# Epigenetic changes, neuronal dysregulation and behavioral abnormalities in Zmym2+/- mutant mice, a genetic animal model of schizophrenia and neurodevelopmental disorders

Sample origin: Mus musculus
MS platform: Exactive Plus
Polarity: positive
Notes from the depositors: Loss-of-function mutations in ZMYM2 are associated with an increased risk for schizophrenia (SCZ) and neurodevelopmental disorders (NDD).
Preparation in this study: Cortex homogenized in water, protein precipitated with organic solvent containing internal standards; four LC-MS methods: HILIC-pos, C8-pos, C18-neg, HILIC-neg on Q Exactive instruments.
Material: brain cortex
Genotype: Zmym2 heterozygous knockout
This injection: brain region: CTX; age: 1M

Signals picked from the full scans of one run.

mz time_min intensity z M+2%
853.572 9.22 2.1e5 - -
524.561 9.23 1.3e5 - -
820.657 9.23 7.6e5 1 -
750.619 9.23 2.9e5 - -
772.574 9.24 7.3e5 - -
824.661 9.24 6.3e5 1 -
846.645 9.24 4.0e5 - -
401.280 9.24 2.8e5 - -
782.074 9.25 4.5e5 - -
798.596 9.25 3.1e5 - -
801.621 9.25 6.0e5 - -
806.572 9.25 5.1e5 1 -
808.626 9.25 3.9e5 - -
786.645 9.25 3.6e5 - -
848.616 9.25 2.9e5 - -
611.541 9.25 2.0e5 - -
862.555 9.26 7.4e5 1 -
284.295 9.26 1.4e5 - -
722.512 9.26 5.6e5 - -
701.412 9.26 2.8e5 - -
549.487 9.26 1.6e5 - -
607.390 9.27 2.5e5 - -
708.514 9.27 2.1e5 - -
567.573 9.27 1.8e5 - -
665.510 9.27 5.0e5 1 -
327.079 9.27 3.1e5 - -
736.543 9.27 2.6e5 - -
450.358 9.27 2.4e5 - -
714.589 9.27 2.3e5 - -
304.285 9.27 2.1e5 - -
495.245 9.27 1.3e5 - -
939.824 9.28 5.0e5 1 -
822.658 9.28 3.5e5 - -
745.561 9.28 1.7e5 - -
728.603 9.28 1.5e5 - -
816.552 9.28 3.8e5 1 -
858.600 9.28 2.5e5 - -
339.290 9.29 1.9e5 - -
589.532 9.29 1.6e5 - -
272.295 9.29 1.5e5 - -
766.587 9.29 2.6e5 - -
654.333 9.29 2.3e5 - -
420.356 9.29 1.9e5 - -
637.305 9.29 1.1e5 - -
636.557 9.29 4.7e5 1 -
600.557 9.29 4.1e5 - -
635.541 9.29 3.6e5 - -
581.552 9.29 3.3e5 1 -
758.616 9.29 2.8e5 - -
404.237 9.29 2.6e5 - -
795.534 9.29 2.6e5 2 -
364.257 9.29 2.3e5 - -
397.332 9.29 1.4e5 - -
814.511 9.30 7.4e5 1 -
591.497 9.30 4.5e5 1 -
579.535 9.30 3.6e5 - -
569.515 9.30 2.7e5 - -
531.409 9.30 1.8e5 - -
329.160 9.30 1.3e5 - -
734.607 9.30 6.7e5 1 -
552.508 9.30 3.8e5 - -
860.616 9.30 3.0e5 1 -
821.527 9.30 2.7e5 - -
302.269 9.30 1.3e5 - -
290.297 9.30 8.3e4 - -
816.575 9.31 2.7e5 - -
601.560 9.31 1.9e5 - -
484.400 9.31 1.1e5 - -
824.617 9.31 6.5e5 1 -
524.560 9.31 1.3e5 - -
341.305 9.32 3.6e5 - -
529.462 9.32 3.0e5 - -
508.283 9.32 1.7e5 - -
498.417 9.32 1.2e5 - -
439.380 9.32 1.2e5 - -
339.345 9.32 1.0e5 - -
802.063 9.32 3.0e5 - -
537.536 9.32 2.9e5 - -
924.270 9.32 2.1e5 - -
812.660 9.32 1.7e5 - -
820.585 9.33 5.4e5 1 -
820.524 9.33 4.8e5 - -
780.634 9.33 1.9e5 - -
787.103 9.33 3.2e5 - -
371.327 9.33 1.7e5 - -
790.526 9.33 1.4e5 - -
310.238 9.33 1.4e5 - -
758.652 9.34 2.3e5 - -
801.663 9.34 2.9e5 - -
847.671 9.35 6.1e5 - -
801.113 9.35 5.5e5 - -
414.288 9.36 3.4e5 - -
413.786 9.37 3.4e5 - -
605.550 9.37 3.4e5 1 -
827.574 9.38 5.1e5 - -
803.576 9.38 4.6e5 - -
821.624 9.38 3.0e5 - -
327.079 9.38 1.5e5 - -
682.487 9.38 2.3e5 - -
655.566 9.38 2.2e5 - -
